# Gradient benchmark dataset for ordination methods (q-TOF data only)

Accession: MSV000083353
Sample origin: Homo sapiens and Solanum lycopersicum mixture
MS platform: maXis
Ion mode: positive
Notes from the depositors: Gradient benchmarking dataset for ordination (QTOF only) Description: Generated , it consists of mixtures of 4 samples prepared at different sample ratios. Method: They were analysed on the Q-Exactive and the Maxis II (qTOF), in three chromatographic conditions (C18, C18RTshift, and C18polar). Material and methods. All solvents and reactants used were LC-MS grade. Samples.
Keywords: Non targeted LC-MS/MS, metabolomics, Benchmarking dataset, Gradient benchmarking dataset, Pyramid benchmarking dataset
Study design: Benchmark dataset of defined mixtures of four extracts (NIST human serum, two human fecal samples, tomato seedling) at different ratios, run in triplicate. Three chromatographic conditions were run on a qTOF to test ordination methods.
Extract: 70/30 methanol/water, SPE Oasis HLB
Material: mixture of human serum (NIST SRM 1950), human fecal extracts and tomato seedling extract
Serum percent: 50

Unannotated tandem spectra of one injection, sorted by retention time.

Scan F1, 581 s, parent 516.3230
strong (>25%): 134.059, 160.038, 178.050, 238.071
weak (<25%): 104.048, 132.045, 144.056, 161.043, 176.070, 179.055, 194.079, 196.061, 197.064, 239.074, 374.272

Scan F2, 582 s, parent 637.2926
strong (>25%): 337.025, 393.086, 525.180, 581.245, 582.246
weak (<25%): 147.117, 148.120, 177.055, 239.045, 283.107, 295.113, 338.023, 351.175, 393.022, 394.091, 469.125, 526.185, 583.240

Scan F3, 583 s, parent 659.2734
strong (>25%): 109.100, 123.117, 198.079, 217.035, 281.134, 381.294, 563.262

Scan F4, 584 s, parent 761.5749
strong (>25%): 381.298, 403.282, 404.287
weak (<25%): 184.073, 335.252, 382.302, 405.289, 445.292

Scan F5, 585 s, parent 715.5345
strong (>25%): 335.256, 403.281
weak (<25%): 125.023, 177.054, 189.167, 335.189, 336.261, 339.294, 355.198, 399.213, 404.288

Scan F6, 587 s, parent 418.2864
strong (>25%): 136.039, 152.034
weak (<25%): 108.042, 137.043, 138.056, 154.050, 180.030, 204.064, 218.082, 220.096, 222.076, 232.097, 236.090, 246.112, 250.109, 260.128, 264.121, 400.284

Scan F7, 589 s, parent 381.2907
strong (>25%): 95.047, 113.059, 381.296
weak (<25%): 91.049, 95.082, 96.050, 105.067, 107.048, 109.102, 114.061, 121.064, 123.104, 133.101, 135.115, 145.099, 303.264, 321.276, 379.172

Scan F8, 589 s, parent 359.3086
strong (>25%): 81.068, 95.084, 109.099
weak (<25%): 77.037, 79.052, 82.073, 85.055, 93.067, 94.074, 96.087, 97.099, 110.104, 111.116, 123.116, 137.132, 263.278, 281.285, 282.283

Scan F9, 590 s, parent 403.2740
strong (>25%): 113.060, 125.020
weak (<25%): 95.045, 121.102, 131.082, 133.972, 173.132, 195.100, 239.201, 321.288

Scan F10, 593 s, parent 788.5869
strong (>25%): 184.073, 403.284, 404.286, 405.289
weak (<25%): 164.106, 178.120, 185.076, 206.149, 220.166, 221.177, 222.179, 236.164, 250.179, 251.177, 266.173, 267.178, 406.295, 786.589

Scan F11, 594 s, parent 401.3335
strong (>25%): 137.059, 177.091
weak (<25%): 109.064, 121.064, 138.063, 149.096, 151.074, 163.075, 178.095, 191.107, 192.108

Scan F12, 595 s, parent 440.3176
strong (>25%): 158.033, 305.282
weak (<25%): 107.086, 123.119, 138.063, 147.112, 159.037, 160.049, 176.984, 199.069, 205.017, 209.081, 251.143, 306.284, 422.321, 423.320, 425.303, 438.199

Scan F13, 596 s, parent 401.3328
strong (>25%): 137.059, 177.091
weak (<25%): 109.064, 138.062, 149.096, 151.076, 163.075, 178.094, 191.107

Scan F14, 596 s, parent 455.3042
strong (>25%): 173.021
weak (<25%): 85.025, 174.026, 175.031, 397.330, 437.299, 438.294

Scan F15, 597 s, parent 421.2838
strong (>25%): 136.043, 137.057, 138.065, 177.091, 313.205, 331.216, 400.338, 401.339
weak (<25%): 108.054, 109.100, 150.068, 152.035, 154.048, 163.073, 178.095, 192.112, 295.192, 402.343

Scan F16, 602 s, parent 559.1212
strong (>25%): 198.085, 223.066, 225.060, 226.041, 243.087, 279.269, 288.005, 294.007, 301.057, 337.234, 357.069, 358.073, 373.106

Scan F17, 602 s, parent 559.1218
strong (>25%): 169.053, 210.983, 223.064, 224.065, 225.041, 226.045, 227.044, 269.002, 285.011, 285.998, 287.015, 288.007, 298.092, 300.061, 301.062, 357.066, 358.067, 359.069

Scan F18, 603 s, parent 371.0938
strong (>25%): 267.001, 285.011, 299.062
weak (<25%): 147.067, 149.039, 167.056, 268.000, 268.978, 269.983, 270.979, 281.053, 282.055, 283.033, 286.012, 287.011, 301.058, 302.056, 303.025

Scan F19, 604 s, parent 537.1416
strong (>25%): 223.064, 225.042, 285.010, 299.062, 355.071, 356.074
weak (<25%): 167.050, 207.035, 224.064, 226.044, 267.000, 281.053, 286.011, 287.005, 300.063, 301.058, 303.023, 357.067

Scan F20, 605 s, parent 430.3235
strong (>25%): 120.080, 166.086
weak (<25%): 91.053, 103.052, 121.081, 121.100, 131.045, 135.114, 149.055, 167.089, 353.228, 428.341

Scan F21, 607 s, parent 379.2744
strong (>25%): 105.065, 117.958, 129.970, 132.955, 159.035, 178.124, 181.048, 195.006, 201.087, 203.005, 237.101, 279.262, 298.285, 335.225, 371.243

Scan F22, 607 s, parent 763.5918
strong (>25%): 379.282, 407.313
weak (<25%): 184.072, 250.177, 380.284, 408.319

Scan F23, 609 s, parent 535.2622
strong (>25%): 83.085, 223.062, 283.281, 355.077, 435.257, 436.256, 447.213, 455.987, 463.288, 507.275
weak (<25%): 83.068, 209.077, 226.036, 377.285, 506.226, 508.280, 509.277, 520.242

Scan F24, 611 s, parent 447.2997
strong (>25%): 121.102, 149.096, 387.295
weak (<25%): 79.055, 95.086, 105.070, 107.083, 109.099, 123.116, 135.113, 136.038, 150.096, 163.147, 165.089, 175.142, 177.160, 388.295, 444.284

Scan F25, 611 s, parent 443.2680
strong (>25%): 97.066, 107.083, 121.098, 136.039, 152.035, 191.108, 339.222, 383.256, 384.257, 440.336, 441.323
weak (<25%): 107.045, 133.100, 149.134, 165.087, 187.149, 305.287, 321.213

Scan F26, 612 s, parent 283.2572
strong (>25%): 93.068, 95.085, 97.062, 107.084, 109.100, 111.080, 121.100, 135.115, 163.150
weak (<25%): 81.070, 91.052, 97.099, 111.116, 125.096, 149.130, 177.161, 191.181, 247.243

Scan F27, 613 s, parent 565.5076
strong (>25%): 135.116, 149.132, 247.242, 265.252
weak (<25%): 95.084, 97.099, 107.085, 109.101, 121.100, 139.110, 153.125, 163.148, 177.163, 191.180, 195.174, 248.246, 266.255, 529.497

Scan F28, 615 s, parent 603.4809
strong (>25%): 339.221
weak (<25%): 109.101, 139.107, 147.115, 161.127, 165.093, 171.113, 184.074, 185.128, 189.165, 321.211, 322.214, 340.226, 341.229, 357.230, 358.226, 362.242, 558.016

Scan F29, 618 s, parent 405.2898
strong (>25%): 405.295
weak (<25%): 98.988, 109.102, 136.014, 136.040, 145.101, 164.031, 187.149, 215.086, 287.280, 321.209, 339.223, 343.221, 345.278, 357.231, 360.213, 360.320, 403.289

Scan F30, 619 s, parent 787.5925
strong (>25%): 184.073, 405.298, 406.301
weak (<25%): 185.076, 403.282, 407.304

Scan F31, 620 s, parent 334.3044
strong (>25%): 81.067, 95.068, 95.082, 98.061, 105.065, 107.084, 109.098, 110.062, 112.078, 123.117, 126.089, 128.056, 135.115, 140.107, 200.858, 264.233, 278.248, 279.149

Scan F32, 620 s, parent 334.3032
strong (>25%): 93.066, 95.080, 98.060, 109.102, 121.103, 126.092, 128.106, 140.104, 145.105, 147.121, 154.124, 161.125, 166.125, 182.154, 194.150, 210.186, 306.320, 316.296

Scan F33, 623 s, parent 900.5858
strong (>25%): 309.256, 355.262, 356.269, 508.305, 509.307, 864.581, 865.586
weak (<25%): 136.037, 245.152, 310.257, 337.249, 338.248, 339.267, 340.270, 357.280, 492.316, 515.366, 711.536

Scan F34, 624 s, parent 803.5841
strong (>25%): 405.298, 406.300, 421.291
weak (<25%): 184.072, 278.252, 361.269, 407.307, 421.133, 421.222, 422.296, 423.198, 423.288, 423.325, 439.158

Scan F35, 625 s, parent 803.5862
strong (>25%): 405.297, 421.293
weak (<25%): 285.241, 361.272, 406.301, 407.298, 422.297, 423.297

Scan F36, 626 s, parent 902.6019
strong (>25%): 492.310, 493.313
weak (<25%): 147.116, 201.166, 236.095, 309.263, 321.258, 337.248, 339.267, 340.279, 355.263, 357.276, 405.295, 494.319, 508.304, 509.311, 864.597, 865.586

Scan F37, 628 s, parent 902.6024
strong (>25%): 492.310, 493.314
weak (<25%): 154.056, 201.165, 236.087, 237.098, 321.253, 339.269, 340.276, 355.250, 357.279, 358.287, 405.302, 494.315, 508.304, 849.578, 866.590, 885.616

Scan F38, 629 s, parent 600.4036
strong (>25%): 203.143, 221.153
weak (<25%): 133.102, 147.081, 157.100, 163.111, 165.092, 181.122, 222.156, 225.165, 247.172, 286.194, 299.202, 339.222, 340.244, 341.246, 352.240, 440.294

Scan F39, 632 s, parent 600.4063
strong (>25%): 165.090, 203.141, 221.153
weak (<25%): 147.081, 157.099, 159.117, 163.111, 181.119, 222.157, 234.162, 247.171, 287.201, 299.203, 313.217, 325.215, 340.241, 427.284, 440.293

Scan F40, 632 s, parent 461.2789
strong (>25%): 165.091
weak (<25%): 109.103, 121.099, 137.095, 149.097, 163.110, 164.084, 166.096, 175.109, 177.090, 191.104, 201.126, 203.105, 204.111, 205.117, 401.264, 414.350

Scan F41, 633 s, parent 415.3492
strong (>25%): 151.075, 161.131, 191.106
weak (<25%): 111.118, 119.080, 123.062, 123.079, 147.116, 152.082, 163.110, 165.090, 173.095, 176.085, 177.090, 192.107, 205.121, 255.209, 273.219

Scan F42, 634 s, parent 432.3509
strong (>25%): 151.074, 191.107, 414.348
weak (<25%): 123.078, 138.063, 150.066, 152.079, 164.081, 165.091, 175.071, 177.091, 189.090, 192.111, 218.123, 415.352

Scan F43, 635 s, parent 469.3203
strong (>25%): 187.036, 188.071
weak (<25%): 117.059, 146.062, 147.112, 159.088, 186.993, 188.041, 219.090, 371.795, 467.321, 467.361

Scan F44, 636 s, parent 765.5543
strong (>25%): 355.263, 357.278
weak (<25%): 147.114, 201.162, 215.178, 243.212, 245.153, 247.167, 261.183, 309.258, 337.252, 339.269, 356.265, 358.283, 373.275, 374.279, 729.549, 730.551

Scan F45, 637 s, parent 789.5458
strong (>25%): 184.073
weak (<25%): 185.076, 407.314, 786.605, 787.546

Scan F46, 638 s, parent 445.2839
strong (>25%): 96.089, 133.102, 135.120, 147.113, 165.092, 203.107, 385.266, 427.343

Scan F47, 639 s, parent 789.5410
strong (>25%): 184.073
weak (<25%): 124.999, 185.076, 407.313, 408.312, 787.554

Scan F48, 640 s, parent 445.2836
strong (>25%): 165.089, 385.267, 386.270
weak (<25%): 123.084, 131.084, 133.105, 144.091, 147.118, 161.095, 173.135, 175.149, 191.104, 219.169, 303.251, 304.268, 328.273

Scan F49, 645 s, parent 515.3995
strong (>25%): 165.089
weak (<25%): 88.074, 106.085, 109.064, 123.039, 135.118, 149.129, 166.092, 193.079, 256.264, 267.121, 274.264, 283.266, 284.271, 459.371

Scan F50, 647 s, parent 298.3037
strong (>25%): 102.088, 107.084
weak (<25%): 79.058, 116.107, 200.200, 235.892

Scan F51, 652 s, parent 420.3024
strong (>25%): 136.038
weak (<25%): 108.039, 110.054, 136.119, 137.041, 137.096, 151.072, 154.049, 199.155, 220.094, 235.159, 248.130, 267.049, 267.264, 276.157, 376.321, 402.296, 403.303

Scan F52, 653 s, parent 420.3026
strong (>25%): 136.038
weak (<25%): 95.083, 97.100, 108.043, 109.102, 110.057, 137.041, 138.054, 154.048, 164.032, 220.098, 234.113, 248.127, 267.272, 276.159, 376.321, 402.299, 403.303

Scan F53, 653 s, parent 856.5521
strong (>25%): 337.273
weak (<25%): 237.110, 262.255, 280.265, 281.262, 338.272, 360.230, 361.237, 404.316, 416.250, 422.325, 423.333, 434.265, 495.208, 678.478, 679.495, 696.488, 697.490

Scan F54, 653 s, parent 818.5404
strong (>25%): 262.251, 299.257, 422.321
weak (<25%): 184.074, 263.258, 280.264, 281.266, 300.263, 360.231, 404.309, 420.306, 423.324, 434.264, 440.331, 640.464, 641.476, 658.485, 659.471

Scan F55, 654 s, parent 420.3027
strong (>25%): 136.038
weak (<25%): 95.084, 108.043, 109.099, 110.059, 137.042, 138.052, 154.049, 164.033, 234.113, 267.267, 376.322, 402.300, 403.305

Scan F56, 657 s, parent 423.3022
strong (>25%): 136.038
weak (<25%): 108.042, 109.042, 109.101, 110.059, 137.040, 138.048, 149.135, 154.049, 155.050, 161.133, 164.036, 235.116, 262.151, 402.299, 403.305, 420.312, 421.316

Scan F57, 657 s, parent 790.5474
strong (>25%): 184.073, 405.297, 406.302
weak (<25%): 185.077, 186.079, 262.256, 280.257, 313.275, 360.228, 380.316, 407.316, 654.483, 655.492, 672.502, 673.503, 787.569

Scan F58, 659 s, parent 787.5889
strong (>25%): 184.072, 405.297
weak (<25%): 184.039, 185.076, 313.272, 406.299, 524.508, 787.595

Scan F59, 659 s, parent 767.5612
strong (>25%): 357.280
weak (<25%): 109.098, 137.133, 161.129, 175.150, 179.101, 184.073, 217.197, 221.113, 221.154, 247.166, 263.229, 311.262, 339.269, 355.266, 357.240, 358.282, 405.297

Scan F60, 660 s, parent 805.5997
strong (>25%): 301.156, 405.295, 406.299, 423.308, 424.309
weak (<25%): 125.020, 137.055, 148.002, 180.102, 184.071, 280.269, 285.119, 313.276, 353.154, 486.261, 487.264, 584.265, 789.495

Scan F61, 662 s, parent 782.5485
strong (>25%): 184.073, 464.281
weak (<25%): 109.098, 126.021, 185.076, 201.160, 209.075, 215.179, 243.170, 321.263, 339.267, 340.270, 354.171, 423.306, 464.228, 465.286, 466.290, 524.502

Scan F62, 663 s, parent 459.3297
strong (>25%): 224.093, 225.098, 459.333
weak (<25%): 91.056, 121.099, 135.969, 144.080, 203.105, 222.080, 223.086, 237.105, 238.107, 291.080, 341.963, 347.151, 361.224, 431.346, 457.299

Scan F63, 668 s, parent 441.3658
strong (>25%): 123.119, 135.082, 135.118, 137.052, 137.121, 147.117, 149.093, 159.113, 173.129, 177.167, 189.163, 215.168, 217.165, 233.197, 235.172, 262.225, 287.236, 423.360

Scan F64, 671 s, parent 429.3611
strong (>25%): 165.089
weak (<25%): 109.098, 120.074, 123.123, 129.053, 137.095, 151.073, 152.081, 163.076, 164.081, 166.093, 179.101, 190.097, 191.109, 201.124, 205.118, 223.095

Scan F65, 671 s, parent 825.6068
strong (>25%): 397.309, 398.311
weak (<25%): 137.055, 145.102, 149.131, 183.137, 184.074, 263.208, 287.203, 289.217, 335.280, 357.279, 358.286, 379.303, 397.247, 399.318, 400.282, 771.599

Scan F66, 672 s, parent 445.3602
strong (>25%): 165.090, 428.364
weak (<25%): 137.095, 149.096, 163.110, 164.083, 166.094, 177.089, 189.089, 190.097, 191.107, 203.105, 205.122, 206.124, 217.128, 219.139, 231.135, 429.363

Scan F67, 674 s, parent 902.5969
strong (>25%): 492.309, 493.313
weak (<25%): 236.090, 321.257, 339.268, 340.268, 357.277, 358.283, 494.317, 510.323, 848.582, 866.597, 884.599

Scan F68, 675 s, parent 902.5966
strong (>25%): 492.310, 493.314
weak (<25%): 215.179, 236.091, 321.257, 339.267, 340.273, 357.279, 494.316, 510.323, 848.584, 866.592, 884.599

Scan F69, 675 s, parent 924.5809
strong (>25%): 468.356, 493.322, 532.301, 533.303, 922.018
weak (<25%): 309.119, 492.309

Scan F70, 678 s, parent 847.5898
strong (>25%): 144.076, 184.067, 328.063, 361.273, 455.320, 490.472

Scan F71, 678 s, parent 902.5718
strong (>25%): 492.311, 493.314
weak (<25%): 215.179, 321.255, 330.173, 339.267, 340.269, 357.280, 358.278, 382.199, 494.316, 510.319, 848.571, 866.602, 884.610, 885.616

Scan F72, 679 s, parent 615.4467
strong (>25%): 335.219, 336.221
weak (<25%): 119.081, 175.113, 197.078, 223.093, 276.153, 295.934, 317.207

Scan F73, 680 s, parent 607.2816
strong (>25%): 607.288
weak (<25%): 119.089, 135.115, 147.114, 197.078, 209.082, 211.093, 223.093, 311.132, 363.172, 431.172, 460.220, 461.225, 547.267, 548.276, 549.267, 604.392, 605.369

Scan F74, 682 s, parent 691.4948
strong (>25%): 353.234, 355.260, 409.257, 689.473
weak (<25%): 161.139, 182.087, 223.097, 253.189, 269.138, 321.240, 339.287, 354.241, 359.250, 361.266, 409.326, 410.260, 411.262, 689.534
